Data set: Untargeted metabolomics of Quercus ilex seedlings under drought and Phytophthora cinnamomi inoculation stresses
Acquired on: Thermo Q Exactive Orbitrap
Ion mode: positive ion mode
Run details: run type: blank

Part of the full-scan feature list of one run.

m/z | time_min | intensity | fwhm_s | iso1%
377.2113 | 10.93 | 3.5e5 | 7 | -
244.9099 | 10.93 | 2.1e5 | 4 | -
150.9686 | 10.93 | 1.9e5 | 2 | -
305.2447 | 10.93 | 1.4e6 | 2 | -
155.0007 | 10.94 | 2.7e5 | 18 | -
225.9993 | 10.94 | 2.1e5 | 2 | -
397.2919 | 10.94 | 5.9e5 | 3 | -
317.2447 | 10.94 | 3.7e5 | 1 | -
283.2630 | 10.94 | 2.5e5 | 3 | -
155.0301 | 10.94 | 2.0e5 | 2 | -
201.0996 | 10.95 | 3.9e5 | 24 | -
371.1621 | 10.95 | 3.1e5 | 4 | -
349.2707 | 10.95 | 2.9e5 | 9 | -
408.3078 | 10.96 | 6.4e5 | 2 | -
411.3076 | 10.96 | 4.8e5 | 1 | -
520.5809 | 10.96 | 3.6e5 | 3 | -
101.0985 | 10.96 | 3.2e5 | 3 | -
379.3178 | 10.96 | 3.0e5 | 2 | -
139.0633 | 10.96 | 2.4e5 | 7 | -
212.1003 | 10.96 | 2.4e5 | 3 | -
182.1020 | 10.96 | 2.6e5 | 2 | -
508.5809 | 10.97 | 1.3e6 | 3 | 41
367.2813 | 10.97 | 1.1e6 | 3 | 20
254.8990 | 10.97 | 2.6e5 | 8 | -
764.8326 | 10.97 | 2.6e5 | 10 | -
136.9309 | 10.97 | 2.4e5 | 3 | -
236.9067 | 10.97 | 2.2e5 | 6 | -
265.1771 | 10.97 | 2.1e5 | 4 | -
216.0556 | 10.97 | 2.0e5 | 3 | -
116.9815 | 10.97 | 1.1e6 | 7 | -
447.2562 | 10.97 | 5.4e5 | 4 | -
293.2473 | 10.97 | 3.8e5 | 2 | -
180.9997 | 10.97 | 3.5e5 | 3 | -
702.2129 | 10.97 | 3.3e5 | 1 | -
354.2692 | 10.97 | 2.9e5 | 5 | -
315.2291 | 10.98 | 1.1e6 | 2 | -
306.2763 | 10.98 | 1.0e6 | 2 | -
284.2943 | 10.98 | 9.9e5 | 2 | -
707.1680 | 10.98 | 3.9e5 | 1 | -
189.0431 | 10.98 | 2.9e5 | 13 | -
447.2169 | 10.98 | 2.1e5 | 3 | -
409.2549 | 10.98 | 5.3e5 | 2 | -
213.0730 | 10.98 | 2.5e5 | 23 | -
307.2242 | 10.98 | 2.2e5 | 3 | -
262.9156 | 10.99 | 2.9e5 | 12 | -
351.2502 | 10.99 | 2.8e5 | 9 | -
172.0323 | 10.99 | 2.5e5 | 2 | -
244.9008 | 10.99 | 2.4e5 | 4 | -
332.2705 | 11.00 | 1.2e6 | 2 | 33
101.0990 | 11.00 | 4.6e5 | 7 | -
640.5866 | 11.00 | 4.4e5 | 2 | -
170.9573 | 11.00 | 2.7e5 | 22 | -
150.0178 | 11.00 | 2.0e5 | 3 | -
569.4016 | 11.00 | 5.5e5 | 2 | -
663.5420 | 11.00 | 5.1e5 | 2 | -
71.9499 | 11.00 | 4.9e5 | 2 | -
71.9511 | 11.00 | 4.8e5 | 1 | -
723.6005 | 11.00 | 3.3e5 | 2 | -
218.9939 | 11.00 | 2.3e5 | 3 | -
525.3754 | 11.01 | 1.6e6 | 2 | 35
341.1996 | 11.01 | 1.2e6 | 2 | -
295.1941 | 11.01 | 7.8e5 | 2 | -
373.2258 | 11.01 | 7.7e5 | 2 | -
363.1812 | 11.01 | 7.4e5 | 2 | -
359.2467 | 11.01 | 6.1e5 | 2 | -
375.2951 | 11.01 | 5.7e5 | 2 | -
328.3206 | 11.01 | 5.7e5 | 2 | -
343.2689 | 11.01 | 4.3e5 | 1 | -
431.1685 | 11.01 | 4.1e5 | 2 | -
133.0395 | 11.01 | 3.2e5 | 8 | -
483.3286 | 11.01 | 3.4e5 | 2 | -
269.1356 | 11.01 | 3.0e5 | 36 | -
238.9068 | 11.01 | 2.2e5 | 9 | -
321.2395 | 11.02 | 2.0e5 | 3 | -
215.0886 | 11.02 | 2.0e5 | 2 | -
645.5533 | 11.02 | 1.1e6 | 2 | 40
138.0664 | 11.02 | 2.0e5 | 2 | -
497.3957 | 11.03 | 2.8e5 | 3 | -
270.9100 | 11.03 | 2.7e5 | 4 | -
312.8880 | 11.03 | 2.4e5 | 5 | -
174.0285 | 11.03 | 2.2e5 | 3 | -
425.2139 | 11.03 | 2.1e5 | 3 | -
94.0649 | 11.03 | 1.9e5 | 4 | -
339.2866 | 11.03 | 4.8e5 | 2 | -
201.0994 | 11.03 | 4.6e5 | 6 | -
325.2345 | 11.03 | 3.1e5 | 2 | -
128.1431 | 11.03 | 2.4e5 | 10 | -
72.0806 | 11.03 | 2.1e5 | 3 | -
284.2944 | 11.04 | 1.2e6 | 2 | -
236.1674 | 11.04 | 2.6e5 | 4 | -
497.3440 | 11.04 | 4.4e5 | 2 | -
200.9735 | 11.04 | 2.5e5 | 4 | -
321.2096 | 11.06 | 1.7e6 | 2 | 20
395.2140 | 11.06 | 3.9e5 | 2 | -
337.2592 | 11.06 | 3.5e5 | 1 | -
498.8497 | 11.06 | 2.8e5 | 13 | -
150.0178 | 11.06 | 2.3e5 | 2 | -
182.1020 | 11.06 | 2.1e5 | 3 | -
353.2357 | 11.06 | 1.8e6 | 2 | -
367.2151 | 11.06 | 1.7e6 | 2 | -
